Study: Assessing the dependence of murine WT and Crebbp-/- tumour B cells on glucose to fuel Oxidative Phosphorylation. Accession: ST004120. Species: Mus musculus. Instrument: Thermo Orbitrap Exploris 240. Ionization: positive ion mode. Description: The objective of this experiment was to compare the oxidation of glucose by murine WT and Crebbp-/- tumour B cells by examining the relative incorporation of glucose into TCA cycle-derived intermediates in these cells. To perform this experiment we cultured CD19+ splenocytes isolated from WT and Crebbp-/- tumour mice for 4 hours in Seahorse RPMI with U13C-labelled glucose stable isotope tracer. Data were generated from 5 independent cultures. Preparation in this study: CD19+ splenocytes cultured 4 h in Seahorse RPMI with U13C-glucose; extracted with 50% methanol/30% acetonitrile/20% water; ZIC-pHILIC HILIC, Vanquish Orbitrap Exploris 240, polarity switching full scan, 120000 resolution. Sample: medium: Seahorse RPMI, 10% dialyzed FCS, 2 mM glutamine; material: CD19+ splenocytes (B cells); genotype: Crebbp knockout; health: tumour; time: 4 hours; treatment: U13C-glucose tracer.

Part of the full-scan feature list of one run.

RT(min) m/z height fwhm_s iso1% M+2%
6.56 604.065 1.2e5 15 - -
6.56 311.549 9.6e4 9 - -
6.56 162.124 8.1e4 10 - -
6.56 443.058 7.9e4 9 - -
6.56 472.556 7.9e4 17 - -
6.56 162.085 7.3e4 11 - -
6.56 310.550 6.6e4 11 - -
6.56 471.557 6.3e4 16 - -
6.56 85.029 6.1e4 6 - -
6.56 416.557 5.9e4 20 - -
6.56 367.547 5.5e4 11 - -
6.57 707.076 8.5e5 11 8 -
6.57 553.059 4.3e5 13 - -
6.57 873.076 1.7e5 20 - -
6.57 608.059 1.6e5 14 - -
6.57 417.555 1.5e5 17 - -
6.57 421.549 1.1e5 6 - -
6.57 603.067 1.0e5 15 - -
6.57 232.044 9.8e4 12 - -
6.57 312.547 8.1e4 13 - -
6.57 341.045 7.9e4 16 - -
6.57 364.552 7.8e4 14 - -
6.57 313.546 7.5e4 17 - -
6.57 878.068 7.3e4 11 - -
6.57 394.048 6.9e4 4 - -
6.57 161.130 5.8e4 11 - -
6.57 392.052 5.5e4 14 - -
6.57 212.143 5.5e4 13 - -
6.57 234.041 5.4e4 6 - -
6.59 285.047 1.2e6 11 - -
6.59 336.053 9.5e5 11 - -
6.59 283.050 6.7e5 11 - -
6.59 287.044 6.5e5 11 - -
6.59 342.044 6.3e5 12 - -
6.59 446.054 6.0e5 14 38 62
6.59 721.056 5.6e5 11 5 25
6.59 444.057 5.4e5 12 40 -
6.59 79.230 4.5e5 9 - -
6.59 181.038 4.4e5 10 - -
6.59 552.060 4.2e5 19 - -
6.59 79.452 3.7e5 8 - -
6.59 79.008 3.6e5 6 - -
6.59 660.064 2.6e5 11 13 78
6.59 499.057 2.6e5 12 19 84
6.59 101.060 2.4e5 9 - -
6.59 658.067 2.4e5 10 - -
6.59 192.138 2.3e5 40 - -
6.59 391.054 2.2e5 9 - -
6.59 606.062 2.2e5 15 - -
6.59 289.041 2.2e5 10 - -
6.59 874.074 2.0e5 19 - -
6.59 497.060 2.0e5 11 - -
6.59 393.051 2.0e5 13 - -
6.59 79.674 1.9e5 9 - -
6.59 418.554 1.8e5 12 - -
6.59 78.786 1.8e5 9 - -
6.59 609.057 1.7e5 11 - -
6.59 339.048 1.5e5 13 - -
6.59 395.048 1.4e5 6 - -
6.59 503.051 1.0e5 11 - -
6.59 664.058 9.6e4 9 - -
6.59 389.057 9.4e4 9 - -
6.59 495.064 7.8e4 11 - -
6.59 79.896 7.2e4 4 - -
6.59 183.035 6.4e4 8 - -
6.59 123.100 5.4e4 49 - -
6.60 607.060 2.4e5 17 - -
6.60 420.551 1.7e5 7 - -
6.60 344.041 1.6e5 11 - -
6.60 442.060 1.5e5 8 - -
6.60 230.047 6.7e4 10 - -
6.60 213.016 6.1e4 6 - -
6.62 549.065 5.7e4 19 - -
6.63 212.108 1.1e5 17 - -
6.63 218.033 1.0e5 7 - -
6.63 447.692 7.3e4 19 - -
6.63 870.080 6.0e4 17 - -
6.65 160.136 2.0e5 9 - -
6.66 166.053 3.4e5 7 - -
6.66 156.984 1.2e5 29 - -
6.66 193.095 1.1e5 5 - -
6.66 212.082 1.1e5 5 - -
6.66 343.006 6.3e4 8 - -
6.68 212.089 5.7e5 32 - -
6.68 718.023 1.8e5 7 - -
6.68 720.020 1.3e5 5 - -
6.68 714.029 8.9e4 5 - -
6.68 229.122 8.2e4 6 - -
6.68 335.128 8.0e4 6 - -
6.68 377.141 7.8e4 5 - -
6.68 722.017 7.5e4 6 - -
6.68 871.152 7.1e4 8 - -
6.68 337.125 6.2e4 8 - -
6.68 345.003 6.0e4 8 - -
6.68 290.002 5.4e4 6 - -
6.69 292.036 3.1e5 10 - -
6.69 716.026 1.4e5 6 - -
6.69 349.994 6.6e4 9 - -
6.69 327.045 6.3e4 8 - -
6.71 323.175 1.7e5 8 - -
6.71 294.033 1.2e5 10 - -
6.71 240.142 1.1e5 21 - -
6.71 368.600 7.3e4 7 - -
6.73 228.123 1.4e5 46 - -
6.73 183.102 8.3e4 33 - -
6.73 365.592 6.8e4 6 - -
6.73 262.144 6.1e4 55 - -
6.74 247.058 1.4e5 8 - -
6.74 401.195 8.8e4 9 - -
6.74 559.158 7.6e4 44 - -
6.74 532.721 6.1e4 8 - -
6.76 333.169 2.9e5 21 - -
6.76 503.124 1.8e5 16 28 48
6.76 391.284 1.1e5 68 35 -
6.76 338.342 7.4e4 14 - -
6.76 394.046 6.3e4 40 - -
6.76 175.108 5.5e4 41 - -
6.77 401.248 2.0e5 102 - -
6.77 289.139 6.7e4 19 - -
6.77 123.055 6.6e4 60 - -
6.77 299.258 5.6e4 78 - -
6.79 212.089 7.3e5 20 - -
6.79 190.107 3.5e5 34 - -
6.79 288.144 7.2e4 32 - -
6.79 181.122 5.4e4 31 - -
6.80 247.129 1.8e5 10 - -
6.80 243.149 5.6e4 21 - -
6.80 151.131 5.3e4 45 - -
6.82 212.089 6.2e5 19 - -
6.82 526.150 1.3e5 8 - -
6.82 104.071 1.3e5 3 - -
6.82 315.062 1.2e5 7 - -
6.82 310.107 7.6e4 11 - -
6.82 119.090 7.4e4 20 - -
6.83 211.088 5.7e5 10 - -
6.83 102.128 5.6e5 5 - -
6.83 422.176 1.8e5 11 - -
6.83 344.091 5.3e4 6 - -
6.83 604.127 5.3e4 9 - -
6.85 313.176 2.7e5 72 - -
6.86 116.071 6.4e5 25 - -
6.86 578.274 2.6e5 59 - -
6.86 180.087 1.2e5 10 - -
6.86 329.005 1.1e5 57 - -
6.86 327.159 1.0e5 5 - -
6.86 302.139 6.6e4 48 - -
6.88 486.281 1.6e5 38 - -
6.88 385.197 1.0e5 69 - -
6.88 474.144 7.8e4 20 - -
6.88 275.135 6.8e4 15 - -
6.88 579.688 5.6e4 14 61 -
6.90 325.118 5.3e4 7 - -
6.91 212.053 1.1e5 8 - -
6.91 388.197 7.9e4 20 - -
6.91 421.174 6.9e4 30 - -
6.91 142.086 6.9e4 73 - -
6.93 382.201 4.5e5 42 - -
6.93 235.076 5.6e4 8 - -
6.93 390.146 5.6e4 8 - -
6.94 102.128 1.2e6 12 8 -
6.94 596.217 1.4e5 10 - -
6.94 385.129 9.6e4 11 - -
6.94 434.039 8.6e4 33 - -
6.94 172.097 5.8e4 44 - -
6.96 105.074 3.0e5 60 - -
6.96 316.162 1.9e5 38 - -
6.96 229.118 7.9e4 33 - -
6.96 162.076 7.2e4 54 - -
6.96 265.118 6.7e4 59 - -
6.96 286.238 5.3e4 36 - -
6.97 103.087 1.6e5 4 - -
6.97 212.137 1.0e5 22 - -
6.97 634.271 8.0e4 33 - -
6.97 601.234 6.7e4 9 - -
6.97 223.116 6.5e4 71 - -
6.97 205.068 5.5e4 17 - -
6.97 284.295 5.3e4 21 - -
6.99 547.700 9.2e4 16 55 -
6.99 383.205 7.8e4 41 - -
6.99 461.130 7.4e4 16 - -
6.99 252.049 6.1e4 23 - -
7.00 291.069 2.0e5 31 - -
7.00 579.278 7.5e4 58 - -
7.00 645.127 6.5e4 28 - -
7.00 227.200 6.4e4 92 - -
7.00 84.045 5.5e4 25 - -
7.02 402.144 1.2e5 20 - -
7.02 212.034 7.6e4 28 - -
7.02 316.069 6.7e4 40 - -
7.04 90.055 1.6e5 11 - -
7.04 290.035 1.1e5 16 - -
7.04 467.147 9.3e4 13 - -
7.04 456.156 8.4e4 13 - -
7.05 126.103 1.6e5 31 - -
7.05 210.112 1.3e5 142 - -
7.05 256.059 9.1e4 25 - -
7.05 406.189 7.0e4 24 - -
7.05 255.232 5.6e4 29 - -
7.07 425.179 3.0e5 41 - -
7.07 406.132 1.1e5 21 - -
7.07 617.220 8.9e4 19 - -
7.07 225.124 6.4e4 73 - -
7.08 365.207 2.9e5 75 - -
7.08 317.154 9.5e4 32 - -
7.08 248.113 8.3e4 9 - -
7.08 166.975 7.9e4 18 - -
7.10 550.709 1.9e5 33 50 -
7.10 149.023 5.5e4 41 - -
7.11 102.055 4.9e5 5 - -
7.11 283.227 5.4e4 50 - -
7.13 147.092 3.8e5 7 - -
7.13 445.667 1.4e5 33 - -
7.13 263.074 9.9e4 15 - -
7.13 474.162 9.9e4 12 - -
7.13 447.170 8.2e4 26 - -
7.13 547.132 5.3e4 11 - -
7.14 164.029 1.3e5 8 - -
7.14 410.141 8.9e4 8 - -
7.14 580.188 8.8e4 8 - -
7.14 216.066 7.2e4 35 - -
7.14 511.733 6.6e4 17 - -
7.16 339.621 5.1e5 38 24 -
7.16 122.097 4.1e5 72 - -
7.16 290.598 9.7e4 10 - -
7.16 405.190 8.3e4 22 - -
7.16 405.173 8.0e4 41 - -
7.16 551.708 7.2e4 11 - -
7.16 391.082 6.5e4 8 - -
7.16 139.050 5.9e4 14 - -
7.16 586.206 5.6e4 8 - -
7.17 656.253 7.3e5 29 - -
7.17 461.139 2.8e5 23 - -
7.17 244.085 2.4e5 7 - -
7.17 336.612 1.7e5 17 - -
7.17 375.117 1.7e5 8 - -
7.17 271.101 1.5e5 16 - -
7.17 482.189 1.3e5 13 - -
7.17 224.128 1.1e5 62 - -
7.17 369.101 1.0e5 9 - -
7.17 477.155 9.2e4 7 - -
7.17 427.154 9.1e4 25 - -
7.17 658.249 7.3e4 33 - -
7.17 168.113 6.8e4 11 - -
7.17 406.223 6.1e4 68 - -
7.17 212.073 5.4e4 23 - -
7.19 250.051 1.0e6 29 9 8
7.19 102.055 9.7e5 6 - -
7.19 74.060 6.3e5 10 - -
7.19 331.153 2.2e5 8 - -
7.19 241.130 1.3e5 9 - -
7.19 547.700 1.0e5 5 - -
7.19 416.028 9.6e4 35 - -
7.19 627.116 9.5e4 25 - -
7.19 502.276 6.8e4 10 - -
7.19 85.076 6.6e4 6 - -
7.19 117.102 6.6e4 15 - -
7.19 114.055 6.1e4 59 - -
7.19 236.150 6.0e4 14 - -
7.19 209.154 5.9e4 84 - -
7.19 407.133 5.3e4 9 - -
7.21 455.173 8.9e4 7 - -
7.21 229.199 7.1e4 93 - -
7.21 406.203 6.6e4 37 - -
7.21 290.072 6.0e4 28 - -
7.21 350.102 5.7e4 8 - -
7.21 239.200 5.3e4 21 - -
7.22 657.256 1.5e5 32 - -
7.22 442.157 1.4e5 30 - -
7.22 616.288 1.0e5 19 28 -
7.22 226.107 7.6e4 50 - -
7.24 175.123 5.7e5 138 - -
7.24 276.192 3.3e5 10 12 -
7.24 447.161 3.3e5 27 17 -
7.24 339.170 6.1e4 35 - -
7.27 132.066 4.4e5 4 - -
7.27 405.200 3.1e5 35 - -
7.27 487.279 1.5e5 9 33 -
7.27 176.092 8.8e4 43 - -
7.27 76.076 7.2e4 26 - -
7.27 236.081 6.7e4 27 - -
7.28 402.128 9.0e4 4 - -
7.28 507.672 8.1e4 4 - -
7.28 235.077 6.1e4 22 - -
7.28 429.198 5.6e4 24 - -
7.30 570.180 5.4e5 6 19 11
7.30 212.103 4.7e5 5 - -
7.30 190.107 3.0e5 38 12 -
7.30 191.103 1.5e5 8 - -
7.30 439.211 9.3e4 15 - -
7.30 592.162 8.9e4 5 - -
7.30 317.171 6.5e4 47 - -
7.31 212.088 7.9e5 21 - -
7.31 574.095 1.1e5 9 - -
7.31 579.112 1.0e5 9 - -
7.31 695.194 9.8e4 4 - -
7.31 348.070 6.6e4 47 - -
7.33 484.107 6.0e5 6 12 12
7.33 162.113 5.8e5 4 - -
7.33 222.113 2.8e5 572 - -
7.33 88.076 2.8e5 108 - -
7.33 100.112 2.2e5 71 - -
7.33 359.092 2.2e5 6 - -
7.33 169.986 2.1e5 7 - -
7.33 113.071 1.8e5 109 - -
7.33 128.082 1.6e5 66 - -
7.33 212.138 1.6e5 34 - -
7.33 500.071 1.1e5 5 - -
7.33 295.001 9.3e4 5 - -
7.33 246.022 8.4e4 24 - -
7.33 673.212 8.0e4 4 - -
7.33 98.071 7.2e4 40 - -
7.33 425.363 6.8e4 66 - -
7.35 182.085 1.7e5 7 - -
7.35 349.118 1.6e5 24 - -
7.35 810.133 1.3e5 10 - -
7.35 481.098 9.7e4 5 - -
7.35 182.190 7.4e4 65 - -
7.35 200.128 6.0e4 23 - -
7.35 149.060 6.0e4 50 - -
7.35 126.055 5.3e4 46 - -
7.36 462.125 2.4e5 18 - -
7.36 337.110 2.0e5 16 - -
7.36 212.112 9.8e4 21 - -
7.36 860.152 8.0e4 5 - -
7.36 247.140 6.1e4 6 - -
7.38 86.060 1.1e6 5 - -
7.38 587.139 4.1e5 15 17 19
7.38 712.154 3.3e5 11 22 30
7.38 174.087 2.4e5 19 - -
7.38 212.105 2.4e5 19 - -
7.38 691.099 8.6e4 10 - -
7.38 400.029 7.3e4 17 - -
7.38 479.115 5.8e4 9 - -
7.39 518.093 2.8e5 9 - -
7.39 213.101 2.6e5 6 - -
7.39 132.062 2.4e5 5 - -
7.39 132.062 1.7e5 5 - -
7.39 250.150 1.6e5 8 - -
7.39 585.556 1.1e5 11 47 -
7.39 330.010 9.5e4 19 - -
7.39 697.101 9.3e4 5 - -
7.39 898.092 7.5e4 7 - -
7.39 226.993 7.2e4 35 - -
7.39 643.107 6.6e4 6 - -
7.39 241.216 6.5e4 59 - -
7.39 854.195 6.5e4 6 - -
7.39 492.238 6.1e4 35 - -
7.41 648.063 3.7e5 10 - -
7.41 751.095 2.9e5 6 - -
7.41 136.112 2.5e5 43 - -
7.41 395.025 1.9e5 9 - -
7.41 566.085 8.2e4 15 - -
7.41 811.159 8.0e4 7 58 -
7.41 174.112 6.1e4 14 - -
7.41 89.071 5.9e4 10 - -
7.41 308.197 5.8e4 82 - -
7.41 172.152 5.8e4 28 - -
7.41 286.238 5.6e4 12 - -
7.42 376.051 9.4e5 9 5 12
7.42 146.118 8.2e5 7 - -
7.42 147.092 4.1e5 34 - -
7.42 876.110 2.3e5 7 27 30
7.42 768.122 1.6e5 5 - -
7.42 514.276 1.4e5 9 - -
7.42 882.154 1.3e5 7 - -
7.42 325.143 1.2e5 10 - -
7.42 582.547 9.0e4 5 - -
7.42 167.049 8.9e4 7 - -
7.42 843.212 7.9e4 10 - -
7.42 108.011 7.8e4 10 - -
7.42 270.010 7.7e4 11 - -
7.42 893.137 7.1e4 5 - -
7.42 136.087 5.9e4 20 - -
7.42 216.159 5.4e4 53 - -
7.42 563.076 5.3e4 11 - -
7.42 506.205 5.3e4 36 - -
7.44 212.102 9.5e5 32 - -
7.44 143.049 4.3e5 9 - -
7.44 126.024 4.2e5 4 - -
7.44 632.124 3.7e5 8 - -
7.44 114.055 2.5e5 8 - -
7.44 757.139 2.1e5 7 23 26
7.44 718.198 1.3e5 11 - -
7.44 593.183 1.3e5 10 - -
7.44 765.108 1.3e5 5 - -
7.44 126.026 1.2e5 3 - -
7.44 127.019 1.1e5 5 - -
7.44 634.120 7.0e4 6 - -
7.44 393.078 6.6e4 4 - -
7.44 625.584 6.6e4 6 - -
7.44 650.059 6.6e4 9 - -
7.44 753.092 6.0e4 7 - -
7.45 133.063 1.8e5 7 - -
7.45 257.080 1.8e5 9 - -
7.45 162.113 1.5e5 8 - -
7.45 127.021 1.5e5 7 - -
7.45 152.047 1.2e5 37 - -
7.45 134.072 7.9e4 9 - -
7.45 702.601 7.6e4 5 - -
7.45 210.043 7.2e4 12 - -
